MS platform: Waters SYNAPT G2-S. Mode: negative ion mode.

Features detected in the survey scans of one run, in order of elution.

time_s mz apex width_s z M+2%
553 882.619 4.9e2 13 - -
554 781.410 1.2e3 22 - -
554 361.166 9.7e2 11 - -
554 799.663 9.1e2 60 - -
554 723.497 8.7e2 36 - -
554 577.275 7.8e2 12 - -
554 910.452 7.2e2 13 - -
555 951.542 7.8e2 18 - -
556 789.619 1.3e3 6 - -
556 737.387 1.0e3 7 - -
556 479.273 9.2e2 11 - -
556 824.527 8.6e2 13 - -
556 808.539 8.2e2 30 - -
556 784.620 5.5e2 11 - -
556 507.324 5.0e2 7 - -
556 571.290 4.7e2 10 - -
556 777.415 4.6e2 5 - -
557 691.538 1.4e3 41 - -
557 709.356 1.3e3 18 1 -
557 481.292 8.9e2 6 - -
557 950.515 8.5e2 7 - -
557 433.096 8.0e2 9 - -
557 749.526 8.0e2 10 - -
557 900.565 7.8e2 31 - -
557 871.568 6.8e2 7 - -
557 805.379 5.9e2 22 - -
557 567.204 4.7e2 8 - -
558 823.417 1.0e3 11 - -
558 865.528 8.4e2 54 - -
558 931.525 8.3e2 15 - -
558 797.280 8.0e2 19 - -
558 961.472 7.7e2 23 - -
559 808.519 1.5e3 10 - -
559 795.425 1.5e3 21 - -
559 929.601 9.1e2 52 - -
559 305.124 8.7e2 60 - -
559 772.397 6.7e2 16 - -
559 782.412 5.3e2 14 - -
560 741.381 1.3e3 45 - -
560 691.509 7.2e2 8 - -
560 851.450 6.8e2 33 - -
560 780.399 6.7e2 33 - -
560 788.578 6.6e2 58 - -
560 732.587 5.8e2 40 - -
560 100.934 5.2e2 14 - -
562 875.556 1.0e3 68 - -
563 849.437 1.5e3 37 1 34
563 621.301 1.5e3 27 - -
563 834.627 1.4e3 11 - -
563 746.559 1.3e3 89 - -
563 812.524 1.1e3 11 - -
563 811.423 1.1e3 37 1 -
563 465.102 9.9e2 11 - -
563 876.500 8.0e2 30 - -
563 183.012 7.7e2 11 - -
563 771.636 6.7e2 52 - -
563 112.986 5.2e2 13 - -
563 797.415 4.6e2 6 - -
563 779.570 4.1e2 8 - -
564 743.606 1.4e3 92 - -
564 779.396 1.4e3 32 - -
564 417.227 1.0e3 4 - -
564 506.324 8.8e2 90 - -
564 780.586 6.8e2 63 - -
564 887.447 6.7e2 7 - -
564 274.885 6.7e2 28 - -
564 901.501 6.7e2 17 - -
564 771.514 6.4e2 10 - -
564 925.652 5.9e2 14 - -
564 566.344 5.9e2 15 - -
564 642.358 4.0e2 5 - -
565 791.364 7.4e2 10 - -
565 768.396 7.1e2 13 - -
565 607.285 7.0e2 12 - -
565 433.235 5.7e2 13 - -
565 931.612 5.7e2 13 - -
566 743.397 1.3e3 32 1 -
566 913.572 1.1e3 31 - -
566 174.956 5.4e2 10 - -
566 1015.513 4.4e2 11 - -
566 731.469 4.2e2 11 - -
567 899.526 1.0e3 19 - -
567 499.298 9.6e2 28 - -
567 680.618 9.5e2 92 - -
567 951.527 9.1e2 14 - -
567 830.588 8.9e2 119 1 -
567 910.467 8.8e2 17 - -
567 928.530 5.3e2 16 - -
567 309.207 5.2e2 8 - -
567 926.500 4.8e2 6 - -
567 768.554 4.6e2 11 - -
567 883.627 4.5e2 9 - -
567 241.217 4.0e2 9 - -
568 435.251 1.4e3 8 - -
568 544.265 1.3e3 7 - -
568 824.548 1.2e3 10 - -
568 798.651 1.1e3 13 - -
568 711.371 1.1e3 37 - -
568 878.536 1.0e3 23 - -
568 349.205 9.1e2 5 - -
